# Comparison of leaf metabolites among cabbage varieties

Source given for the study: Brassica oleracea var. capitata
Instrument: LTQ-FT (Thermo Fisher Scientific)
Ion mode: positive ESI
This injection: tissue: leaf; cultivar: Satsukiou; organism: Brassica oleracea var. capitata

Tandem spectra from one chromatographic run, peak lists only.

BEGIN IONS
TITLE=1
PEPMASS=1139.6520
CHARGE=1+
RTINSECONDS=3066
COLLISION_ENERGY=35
1010.7660 3
1081.5902 100
1111.6476 2
1121.6022 39
END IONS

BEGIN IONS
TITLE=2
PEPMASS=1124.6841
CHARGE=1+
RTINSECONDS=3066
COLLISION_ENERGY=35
863.5216 2
994.6278 7
995.7150 7
1037.8035 4
1038.7695 4
1062.7853 2
1065.6760 100
1066.6399 91
1095.6107 3
1096.7100 3
1105.6471 24
1106.6477 23
END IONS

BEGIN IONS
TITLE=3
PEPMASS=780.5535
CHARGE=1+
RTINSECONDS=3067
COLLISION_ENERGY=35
302.1758 9
327.3606 17
372.2869 15
372.9919 12
382.9050 14
449.5223 9
502.3937 21
505.0029 22
516.6060 13
518.3326 55
520.3779 31
527.1035 11
548.2417 67
572.4731 12
575.1061 13
582.7724 13
609.5735 17
617.8575 13
638.6110 12
645.0096 12
664.5317 11
666.4954 15
667.7240 30
668.5493 100
700.7606 10
712.3394 9
722.6207 54
735.3314 9
END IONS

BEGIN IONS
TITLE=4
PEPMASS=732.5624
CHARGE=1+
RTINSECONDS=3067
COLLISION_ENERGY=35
453.3286 4
454.4711 3
520.3347 2
552.5469 10
559.6688 2
569.8267 4
570.4834 100
575.4813 2
612.3928 6
620.4806 41
622.2918 4
701.5244 3
714.3509 3
END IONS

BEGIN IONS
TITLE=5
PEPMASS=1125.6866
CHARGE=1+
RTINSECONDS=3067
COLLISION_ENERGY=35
864.5706 3
995.6300 7
996.6721 7
1038.7668 4
1039.8169 3
1065.9540 12
1066.7106 89
1067.6444 100
1096.6559 3
1097.7391 4
1106.6355 23
1107.6882 26
END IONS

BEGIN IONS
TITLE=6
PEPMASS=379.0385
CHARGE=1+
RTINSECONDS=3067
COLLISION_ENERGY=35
310.0633 39
310.9671 100
END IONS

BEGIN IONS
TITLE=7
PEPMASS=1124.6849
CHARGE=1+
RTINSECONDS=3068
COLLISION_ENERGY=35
898.6157 2
994.5676 6
995.5876 7
1037.6584 3
1038.6882 3
1065.6185 88
1066.6208 100
1095.6152 3
1096.7401 4
1105.6697 21
1106.6635 23
END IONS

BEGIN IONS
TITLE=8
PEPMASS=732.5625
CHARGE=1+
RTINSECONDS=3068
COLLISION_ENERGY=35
409.7417 5
451.3538 2
552.5043 15
570.2835 100
570.9788 4
575.4882 3
598.5215 5
620.4423 47
634.2725 5
714.6387 7
715.3292 5
END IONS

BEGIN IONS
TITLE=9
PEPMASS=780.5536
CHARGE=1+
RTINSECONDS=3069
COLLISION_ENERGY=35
283.1530 17
357.3292 21
406.0585 14
444.3160 32
467.3679 23
500.4028 81
502.4641 73
518.0638 63
520.2737 33
520.8810 28
524.7347 28
536.7266 20
555.1915 25
568.0499 27
572.3493 42
582.6574 27
597.5098 14
667.4592 60
668.5490 100
678.7784 23
697.3245 49
707.1250 14
712.3436 17
716.2016 24
721.4069 56
744.0188 22
744.9085 44
762.6484 42
END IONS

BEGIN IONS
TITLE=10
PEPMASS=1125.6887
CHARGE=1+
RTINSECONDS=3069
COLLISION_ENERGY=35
864.5176 2
995.5797 6
996.6271 4
1038.7288 3
1039.6843 2
1066.5988 100
1067.6321 59
1096.5674 3
1097.6965 3
1106.6217 22
1107.6560 15
END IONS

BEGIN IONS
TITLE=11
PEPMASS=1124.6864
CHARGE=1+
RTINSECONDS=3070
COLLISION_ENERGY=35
863.5424 2
994.5802 7
995.6316 7
1037.6011 3
1038.6708 4
1065.6454 90
1066.6337 100
1095.6437 3
1096.6038 4
1105.6915 21
1106.6714 24
END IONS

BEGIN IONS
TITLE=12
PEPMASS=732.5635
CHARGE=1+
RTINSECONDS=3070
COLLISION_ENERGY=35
552.5569 7
569.8613 12
570.4636 100
619.6187 4
620.4966 28
714.4601 3
715.3273 2
END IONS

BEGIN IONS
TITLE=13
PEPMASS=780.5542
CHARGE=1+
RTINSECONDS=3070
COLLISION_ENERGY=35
252.9789 15
255.0794 35
281.0888 22
283.2321 35
374.1773 22
443.1320 24
444.4628 16
499.7073 35
500.5767 18
502.5611 60
504.6724 25
518.5155 29
520.3186 94
523.4365 17
597.5139 35
650.4871 28
663.3762 27
667.4163 71
668.5995 100
674.8619 21
697.5549 15
719.2808 22
721.5347 22
722.5372 19
744.3722 48
749.3294 27
761.2140 36
761.8203 18
END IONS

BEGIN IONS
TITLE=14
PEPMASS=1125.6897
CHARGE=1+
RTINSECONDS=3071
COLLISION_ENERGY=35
899.6613 2
995.6449 7
996.7224 4
1038.7230 2
1039.6454 2
1066.5621 100
1067.6484 61
1096.6195 3
1097.6582 2
1106.6377 23
1107.7328 17
END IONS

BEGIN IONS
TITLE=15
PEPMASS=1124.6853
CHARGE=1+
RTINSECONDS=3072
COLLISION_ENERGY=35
863.5363 2
994.5532 6
995.6484 7
1037.6204 4
1038.6655 4
1065.7263 100
1066.6447 87
1095.6566 4
1096.6544 3
1105.7463 23
1106.6637 24
END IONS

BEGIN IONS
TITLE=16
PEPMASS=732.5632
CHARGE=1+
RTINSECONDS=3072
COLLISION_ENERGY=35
516.7399 2
552.3265 10
570.3738 100
620.4847 19
END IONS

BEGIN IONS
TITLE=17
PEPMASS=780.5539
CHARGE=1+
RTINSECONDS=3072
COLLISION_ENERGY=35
237.2628 11
299.8024 10
322.9890 13
342.1654 13
357.1034 21
406.4982 11
434.1810 15
500.3285 74
502.4639 40
504.6811 12
518.5383 22
527.6478 14
572.4974 13
649.6406 14
667.4382 100
668.4674 36
682.4262 20
697.2376 45
715.1284 12
721.3187 15
722.3961 21
728.4847 9
729.9576 12
734.2429 10
738.8596 11
743.5372 12
762.2370 15
763.4985 11
END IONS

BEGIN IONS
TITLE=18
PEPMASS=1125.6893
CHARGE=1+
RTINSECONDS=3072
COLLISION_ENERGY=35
864.4923 3
995.6250 5
996.6853 6
1038.7219 3
1039.6299 5
1066.5791 96
1067.6262 100
1096.6262 3
1097.6873 4
1106.6042 20
1107.6439 28
END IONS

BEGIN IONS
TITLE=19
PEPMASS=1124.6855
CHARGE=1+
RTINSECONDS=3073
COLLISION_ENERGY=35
863.4847 2
864.6063 2
994.6000 6
995.6718 5
1037.7262 3
1038.6362 3
1065.6892 100
1066.6469 95
1095.6338 5
1096.7518 3
1105.6951 23
1106.6542 23
END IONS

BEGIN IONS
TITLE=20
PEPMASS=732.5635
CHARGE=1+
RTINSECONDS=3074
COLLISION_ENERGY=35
552.5147 14
570.3856 100
611.0984 2
620.3876 22
714.0549 3
714.6592 3
END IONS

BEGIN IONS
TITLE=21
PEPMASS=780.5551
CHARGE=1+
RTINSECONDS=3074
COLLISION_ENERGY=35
281.0296 18
337.2073 11
357.2403 31
447.1018 14
448.2337 20
450.4532 12
500.3354 100
502.5137 86
504.8258 25
505.9247 77
518.0897 21
520.5004 95
569.2752 30
590.2866 14
591.5679 18
595.3244 17
597.5872 22
623.3706 24
667.3372 34
668.4382 43
681.7372 23
697.3534 22
700.0870 11
721.7021 27
745.7653 17
749.5568 18
751.4221 20
762.7122 37
END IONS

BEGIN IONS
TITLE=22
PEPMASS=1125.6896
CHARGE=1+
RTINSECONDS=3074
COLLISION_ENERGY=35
899.5511 2
995.6184 7
996.7040 6
1038.7285 3
1039.6866 4
1066.0750 18
1066.7332 100
1067.6642 87
1096.6829 3
1097.6667 4
1106.6226 27
1107.7228 24
END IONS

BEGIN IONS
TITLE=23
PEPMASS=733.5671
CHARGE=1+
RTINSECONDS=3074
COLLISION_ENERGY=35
439.0548 5
452.1583 2
453.3795 8
455.2106 3
521.5183 4
553.1044 9
553.7241 2
570.9489 35
571.5622 46
593.5435 3
598.9280 3
599.5651 2
607.7946 3
612.2589 4
621.4179 100
653.3761 3
659.5633 3
663.2044 2
683.3043 2
715.6176 7
END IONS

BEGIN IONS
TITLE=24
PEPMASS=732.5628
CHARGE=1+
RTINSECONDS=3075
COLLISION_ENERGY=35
552.4493 11
570.3415 100
620.5005 10
END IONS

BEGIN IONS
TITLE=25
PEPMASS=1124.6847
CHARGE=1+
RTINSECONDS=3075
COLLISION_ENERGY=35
864.5449 2
994.6069 6
995.5994 6
1037.7028 4
1038.6666 5
1065.6638 87
1066.6675 100
1095.6464 3
1096.7926 3
1105.6898 18
1106.6768 23
END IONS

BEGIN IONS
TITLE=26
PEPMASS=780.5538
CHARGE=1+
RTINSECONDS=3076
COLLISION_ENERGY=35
252.0058 11
343.0298 21
345.0708 10
405.8806 10
443.4857 26
472.4100 22
500.4587 100
502.1918 39
505.4067 12
506.5812 19
518.2342 61
520.4240 46
522.7281 19
524.2827 11
572.5490 20
607.9856 11
611.3369 14
635.2540 12
663.2098 13
667.5693 61
668.4885 50
697.3928 29
698.0292 14
715.5383 23
719.5891 16
722.6191 10
744.6937 16
762.7347 28
END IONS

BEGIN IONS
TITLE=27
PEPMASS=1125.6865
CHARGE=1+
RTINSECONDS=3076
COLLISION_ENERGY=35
995.6953 7
996.7212 4
1038.6887 3
1039.6895 2
1066.6135 100
1067.6282 60
1096.7156 3
1097.6689 3
1106.6415 23
1107.6648 16
END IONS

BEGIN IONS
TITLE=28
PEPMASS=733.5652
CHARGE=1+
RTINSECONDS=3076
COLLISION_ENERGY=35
323.2022 3
406.1235 2
442.4965 3
448.3867 2
451.4169 6
453.1765 4
474.9810 6
493.6943 2
521.4672 2
535.4988 3
543.4668 2
548.0672 6
552.4084 4
553.4378 4
570.4121 26
571.4827 100
576.2492 3
590.4217 4
594.3115 6
599.4374 9
612.2938 3
621.3847 85
622.3439 5
642.2944 2
654.3469 3
702.3225 3
703.0783 2
END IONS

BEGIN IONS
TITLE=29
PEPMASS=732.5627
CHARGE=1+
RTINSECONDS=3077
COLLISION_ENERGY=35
552.4955 12
570.4189 100
620.4936 9
714.4355 3
END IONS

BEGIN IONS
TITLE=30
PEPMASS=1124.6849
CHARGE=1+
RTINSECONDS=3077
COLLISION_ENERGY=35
864.5996 2
994.5876 7
995.5957 5
1037.6826 3
1038.7375 3
1065.6809 100
1066.6554 77
1095.7051 4
1096.6547 2
1105.6581 23
1106.6769 19
END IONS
